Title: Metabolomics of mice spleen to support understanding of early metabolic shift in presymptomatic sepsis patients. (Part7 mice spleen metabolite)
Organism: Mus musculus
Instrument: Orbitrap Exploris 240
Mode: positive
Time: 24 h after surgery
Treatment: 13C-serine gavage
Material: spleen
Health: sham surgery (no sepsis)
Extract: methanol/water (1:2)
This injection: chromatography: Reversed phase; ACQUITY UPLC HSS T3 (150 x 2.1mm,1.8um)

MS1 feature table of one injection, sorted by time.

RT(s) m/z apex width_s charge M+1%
385 261.127 3.3e5 4 - -
385 676.011 3.1e5 3 - -
386 649.341 1.2e6 3 2 62
386 402.233 8.5e5 3 - -
386 613.990 3.8e5 3 - -
387 617.885 1.5e6 3 2 81
387 877.205 1.3e6 3 - -
387 581.625 1.3e6 3 3 85
387 653.316 1.0e6 3 2 49
387 525.636 9.3e5 5 3 123
387 390.740 8.8e5 3 - -
387 704.687 8.7e5 3 3 100
387 626.346 7.1e5 3 - -
387 432.722 6.3e5 3 2 37
387 412.259 5.1e5 3 - -
387 703.128 5.1e5 3 - -
387 679.671 4.8e5 3 - -
387 876.703 4.8e5 3 - -
387 410.260 2.5e5 3 - -
387 703.379 2.3e5 3 - -
387 264.873 1.7e5 15 - -
387 742.647 1.6e6 3 2 51
387 281.149 1.4e6 3 - -
387 724.142 1.4e6 3 - -
387 742.396 1.3e6 3 2 102
387 642.665 1.3e6 3 3 94
387 717.837 1.3e6 3 2 68
387 324.189 1.2e6 3 - -
387 637.994 1.2e6 2 3 61
387 302.150 1.2e6 3 - -
387 876.955 1.1e6 3 2 69
387 579.716 9.6e5 3 - -
387 213.160 8.9e5 3 - -
387 503.741 8.6e5 3 - -
387 203.086 7.0e5 4 - -
387 524.950 6.6e5 3 - -
387 85.326 5.7e5 3 - -
387 529.938 5.0e5 3 - -
387 85.382 4.7e5 3 - -
387 537.935 3.8e5 3 - -
387 579.515 3.7e5 3 - -
387 705.390 3.3e5 3 3 176
387 729.888 2.9e5 3 - -
387 806.899 2.5e5 3 - -
387 421.212 1.9e5 5 - -
387 590.310 1.7e5 5 - -
388 596.584 1.7e6 3 2 45
388 596.834 1.7e6 3 - -
388 234.133 1.1e6 3 - -
388 554.331 5.6e5 3 - -
388 491.573 5.2e5 3 - -
388 482.250 5.0e5 4 - -
388 644.340 4.8e5 4 2 98
388 652.854 4.8e5 3 2 120
388 802.437 4.4e5 2 3 99
388 860.135 4.4e5 2 - -
388 421.256 4.3e5 2 - -
388 597.336 4.3e5 3 - -
388 659.610 4.0e5 3 - -
388 878.809 3.2e5 2 3 95
388 156.102 3.1e5 2 - -
388 645.604 2.9e5 3 - -
388 492.244 2.7e5 4 - -
389 346.137 1.2e6 3 - -
389 818.789 1.2e6 3 3 135
389 324.155 1.1e6 3 - -
389 583.834 7.8e5 3 - -
389 850.431 7.6e5 3 2 95
389 719.381 4.8e5 4 - -
389 736.853 4.5e5 3 - -
389 614.593 4.1e5 3 - -
389 235.107 2.9e5 3 - -
389 583.377 2.8e5 5 2 99
389 304.175 1.5e5 42 - -
389 117.070 8.4e5 4 - -
389 159.092 7.8e5 3 - -
389 513.275 7.6e5 2 2 46
389 645.325 7.0e5 3 2 58
389 371.227 6.6e5 3 - -
389 205.083 5.3e5 5 - -
389 583.584 4.3e5 3 2 87
389 430.261 3.9e5 3 - -
389 615.323 2.5e5 3 - -
389 391.693 2.3e5 3 - -
389 671.401 1.9e5 3 - -
389 222.149 1.7e5 4 - -
390 688.844 1.3e6 3 - -
390 748.134 6.9e5 3 2 52
390 356.161 5.6e5 3 - -
390 732.367 5.6e5 3 2 86
390 747.883 5.0e5 3 2 94
390 185.128 4.1e5 3 - -
390 420.256 4.0e5 2 - -
390 768.904 3.9e5 3 2 72
390 624.986 3.9e5 3 - -
390 768.651 3.1e5 3 2 138
390 84.960 2.4e5 110 - -
390 538.269 2.3e5 5 - -
390 588.795 1.9e5 3 - -
390 586.332 1.7e5 3 - -
390 615.524 1.6e5 3 - -
391 600.336 1.6e6 3 3 90
391 528.935 1.1e6 2 3 83
391 776.102 8.2e5 3 3 143
391 559.671 7.9e5 3 3 74
391 569.377 6.7e5 3 - -
391 794.414 4.8e5 4 - -
391 316.127 4.3e5 4 - -
391 420.005 3.5e5 3 - -
391 635.733 2.5e5 4 - -
391 616.334 2.3e5 3 - -
391 472.324 2.3e5 3 - -
391 599.306 1.9e5 3 - -
391 772.905 1.5e5 3 - -
391 387.260 1.5e6 3 - -
391 243.170 1.1e6 3 - -
391 790.661 1.1e6 3 2 60
391 790.911 9.6e5 4 - -
391 309.145 6.5e5 3 - -
391 632.931 5.5e5 3 - -
391 632.730 5.4e5 3 - -
391 790.411 5.3e5 3 1 51
391 794.164 4.4e5 3 - -
391 574.951 4.1e5 4 3 101
391 409.242 3.8e5 3 - -
391 633.131 3.5e5 3 - -
391 632.530 3.2e5 3 - -
391 799.782 2.9e5 3 3 132
391 793.912 2.7e5 7 - -
391 472.800 2.2e5 3 - -
391 594.839 2.0e5 3 - -
391 808.670 1.9e5 3 - -
391 600.088 1.8e5 3 - -
392 571.962 1.6e6 3 3 83
392 287.137 1.2e6 3 - -
392 617.848 7.7e5 3 2 87
392 618.098 7.5e5 3 2 45
392 533.349 7.3e5 3 2 53
392 174.149 7.1e5 3 - -
392 446.259 6.2e5 3 - -
392 823.461 4.9e5 3 3 122
392 653.317 4.7e5 3 - -
392 837.177 4.0e5 3 2 57
392 399.718 3.5e5 3 - -
392 818.439 3.5e5 3 - -
392 72.081 3.2e5 7 - -
392 635.334 2.1e5 3 - -
392 635.933 1.8e5 3 - -
392 666.098 1.8e5 3 - -
392 792.782 1.7e5 3 - -
392 314.217 1.5e5 5 - -
392 633.332 1.5e5 3 - -
392 115.075 1.4e5 10 - -
393 771.169 1.7e6 3 - -
393 918.474 1.5e6 3 3 130
393 297.127 1.5e6 3 - -
393 770.668 1.0e6 3 1 61
393 661.103 9.6e5 3 - -
393 880.132 9.0e5 3 3 140
393 642.833 7.4e5 3 - -
393 617.136 5.3e5 3 - -
393 787.912 5.2e5 3 2 90
393 616.936 5.2e5 3 - -
393 694.852 4.3e5 3 - -
393 551.688 4.1e5 3 - -
393 613.826 3.6e5 3 2 82
393 695.104 3.5e5 3 - -
393 451.219 3.5e5 7 - -
393 837.427 3.4e5 4 - -
393 381.724 3.3e5 3 2 56
393 614.076 2.9e5 3 - -
393 717.705 2.7e5 3 3 167
393 670.143 2.5e5 3 - -
393 702.587 2.5e5 3 2 92
393 857.442 2.2e5 3 - -
393 528.682 1.8e5 3 - -
393 666.347 1.3e5 3 - -
393 485.251 6.6e5 3 1 37
393 642.582 5.6e5 3 2 88
393 503.325 3.1e5 3 - -
393 554.289 2.9e5 3 - -
393 418.265 2.0e5 3 - -
393 856.439 2.0e5 3 - -
393 695.355 1.4e5 3 - -
394 369.153 1.0e6 3 - -
394 575.778 8.6e5 3 2 45
394 699.394 8.4e5 3 2 75
394 285.124 7.9e5 3 - -
394 347.171 7.7e5 3 - -
394 590.969 7.0e5 3 - -
394 738.715 7.0e5 3 3 108
394 434.947 4.6e5 3 3 69
394 869.936 3.9e5 3 2 115
394 269.095 3.9e5 3 - -
394 785.944 2.9e5 3 - -
394 739.718 2.3e5 3 - -
394 345.213 2.0e5 5 - -
395 332.218 1.6e6 3 - -
395 120.081 1.3e6 3 - -
395 253.152 1.0e6 3 - -
395 132.102 8.8e5 3 - -
395 716.389 6.8e5 3 - -
395 716.642 5.9e5 3 2 66
395 557.649 4.5e5 3 3 81
395 775.407 4.4e5 3 3 126
395 554.985 3.9e5 3 - -
395 651.917 3.7e5 3 - -
395 201.123 2.2e5 5 - -
395 801.914 2.0e5 3 - -
395 364.187 1.8e5 21 - -
395 713.384 1.1e6 3 3 94
395 535.540 8.8e5 3 - -
395 282.142 8.1e5 3 - -
395 483.238 7.7e5 3 2 53
395 260.160 7.0e5 3 - -
395 535.289 6.9e5 3 2 75
395 667.340 4.9e5 3 2 81
395 487.313 3.7e5 3 - -
395 774.672 3.4e5 3 - -
395 223.154 2.4e5 5 - -
395 130.086 1.9e5 15 - -
395 955.184 1.7e5 3 - -
396 738.149 1.7e6 3 1 46
396 267.168 1.1e6 3 - -
396 86.096 9.1e5 3 - -
396 617.965 8.9e5 3 3 106
396 458.309 8.6e5 5 - -
396 708.711 7.2e5 3 3 125
396 377.185 6.6e5 3 - -
396 658.816 6.4e5 3 - -
396 780.077 3.8e5 3 - -
396 542.799 3.6e5 3 - -
396 743.894 2.3e5 3 2 96
396 585.309 2.1e5 3 - -
397 466.614 1.1e6 3 3 83
397 650.706 8.3e5 3 3 120
397 296.158 7.7e5 3 - -
397 256.166 6.5e5 2 - -
397 687.385 6.3e5 3 3 163
397 490.287 5.7e5 3 - -
397 257.150 5.7e5 3 - -
397 415.219 5.2e5 3 - -
397 489.274 5.1e5 3 2 44
397 331.989 5.0e5 4 3 96
397 760.158 4.9e5 3 2 55
397 760.409 4.7e5 3 - -
397 655.396 4.0e5 3 - -
397 336.192 4.0e5 3 - -
397 644.908 3.4e5 3 2 85
397 302.207 3.0e5 7 - -
397 384.190 3.0e5 3 - -
397 358.174 2.6e5 4 - -
397 413.545 1.5e6 4 3 86
397 478.265 9.3e5 3 3 86
397 716.893 8.7e5 5 2 84
397 642.100 7.1e5 3 2 89
397 626.822 4.7e5 4 2 74
397 572.340 3.1e5 3 - -
397 646.773 3.0e5 3 - -
397 225.160 2.8e5 3 - -
397 630.805 2.8e5 4 2 93
397 405.216 2.1e5 3 - -
397 68.869 2.0e5 3 - -
397 418.551 1.6e5 3 - -
398 495.767 1.2e6 3 2 53
398 794.920 7.1e5 3 2 73
398 774.587 6.2e5 3 - -
398 316.223 6.1e5 3 - -
398 776.447 5.8e5 3 - -
398 557.329 5.5e5 3 - -
398 778.167 5.4e5 3 - -
398 677.764 3.4e5 3 - -
398 781.730 3.3e5 4 - -
398 903.684 3.2e5 3 - -
398 774.874 3.2e5 3 - -
398 187.096 2.7e5 4 - -
398 681.843 2.6e5 3 - -
398 173.128 2.2e5 5 - -
398 782.014 1.7e5 3 - -
398 553.274 1.3e6 3 3 72
398 687.634 1.3e6 3 2 134
398 774.445 6.9e5 3 - -
398 776.589 6.6e5 4 - -
398 776.733 6.0e5 3 - -
398 829.408 5.9e5 4 - -
398 774.300 5.5e5 3 - -
398 774.730 5.0e5 3 - -
398 777.916 4.7e5 3 - -
398 397.748 4.6e5 3 - -
398 903.182 3.9e5 3 3 121
398 776.876 3.6e5 5 - -
398 781.586 3.3e5 3 - -
398 447.227 3.1e5 3 - -
398 794.027 3.0e5 4 - -
398 905.519 2.9e5 3 - -
398 777.666 2.9e5 3 - -
398 679.767 2.4e5 3 - -
398 793.599 2.3e5 3 - -
398 196.170 1.5e5 52 - -
399 662.347 1.7e6 3 3 110
399 674.321 1.2e6 4 2 73
399 776.303 5.9e5 2 - -
399 903.350 5.9e5 3 - -
399 753.866 4.9e5 3 - -
399 783.733 4.0e5 6 - -
399 754.008 3.9e5 4 - -
399 679.643 3.8e5 3 - -
399 793.740 3.5e5 4 - -
399 923.527 3.5e5 3 - -
399 791.880 3.5e5 4 - -
399 917.178 3.3e5 3 - -
399 791.739 3.2e5 5 - -
399 879.342 3.1e5 4 - -
399 794.170 3.0e5 3 - -
399 262.165 2.9e5 3 - -
399 916.512 2.7e5 3 - -
399 792.025 2.6e5 7 - -
399 729.576 2.6e5 3 - -
399 783.875 2.5e5 3 - -
399 792.169 2.2e5 2 - -
399 925.696 2.1e5 3 2 108
399 923.361 2.1e5 3 3 151
399 783.589 2.1e5 3 - -
399 911.517 1.8e5 3 3 194
400 442.556 1.7e6 4 3 77
400 612.311 1.6e6 3 3 108
400 225.121 1.5e6 3 - -
400 698.849 1.5e6 3 2 80
400 906.973 1.4e6 3 2 98
400 328.223 1.3e6 3 - -
400 213.160 1.3e6 3 - -
400 622.958 1.2e6 2 3 69
400 793.887 1.0e6 3 2 57
400 690.289 7.9e5 3 2 55
400 486.292 7.3e5 3 - -
400 73.704 7.1e5 3 - -
400 382.245 6.7e5 3 - -
400 726.387 6.6e5 2 - -
400 906.155 5.3e5 2 3 95
400 726.639 5.0e5 3 - -
400 879.508 4.7e5 3 - -
400 631.844 4.4e5 3 - -
400 679.869 4.1e5 2 - -
400 521.782 3.9e5 3 2 59
400 529.930 3.9e5 3 - -
400 701.279 3.7e5 3 - -
400 631.593 3.4e5 3 - -
400 905.686 3.3e5 3 - -
400 709.642 3.2e5 3 - -
400 963.842 2.7e5 3 - -
400 914.187 2.6e5 4 - -
400 925.862 2.5e5 3 3 91
400 754.150 2.5e5 3 - -
400 723.134 2.4e5 3 - -
400 73.816 2.0e5 3 - -
400 726.890 1.9e5 3 - -
400 777.020 1.8e5 3 - -
400 483.981 1.5e5 7 - -
400 392.218 1.3e5 3 - -
400 308.160 1.0e6 3 - -
400 719.897 7.9e5 3 2 130
400 566.277 4.7e5 3 - -
400 963.509 4.0e5 3 - -
400 800.677 3.5e5 5 - -
400 466.235 3.3e5 3 - -
400 397.185 3.2e5 3 - -
400 198.160 2.4e5 3 - -
400 771.162 2.3e5 7 - -
400 143.107 1.8e5 29 - -
401 689.358 1.4e6 3 2 58
401 689.108 1.3e6 3 2 96
401 885.949 1.2e6 3 2 94
401 651.546 1.2e6 3 - -
401 651.344 1.1e6 3 - -
401 956.816 1.1e6 3 3 140
401 651.747 1.0e6 3 - -
401 720.146 9.6e5 3 2 60
401 651.145 8.7e5 3 - -
401 630.360 7.8e5 3 2 70
401 267.168 7.4e5 5 - -
401 918.472 6.4e5 3 3 155
401 602.832 5.5e5 3 - -
401 819.425 5.4e5 3 - -
401 560.845 4.7e5 3 2 47
401 651.947 4.7e5 3 - -
401 827.660 4.3e5 3 - -
401 819.173 4.3e5 2 - -
401 827.408 3.8e5 3 - -
401 598.296 3.4e5 3 - -
401 648.365 3.3e5 3 - -
401 416.249 2.7e5 3 - -
402 263.139 1.2e6 3 - -
402 185.128 1.1e6 3 - -
402 157.133 9.9e5 3 - -
402 289.116 9.9e5 3 - -
402 241.094 9.2e5 3 - -
402 86.096 7.2e5 3 - -
402 788.749 7.0e5 3 3 107
402 710.905 6.6e5 3 2 83
402 750.374 6.1e5 3 2 92
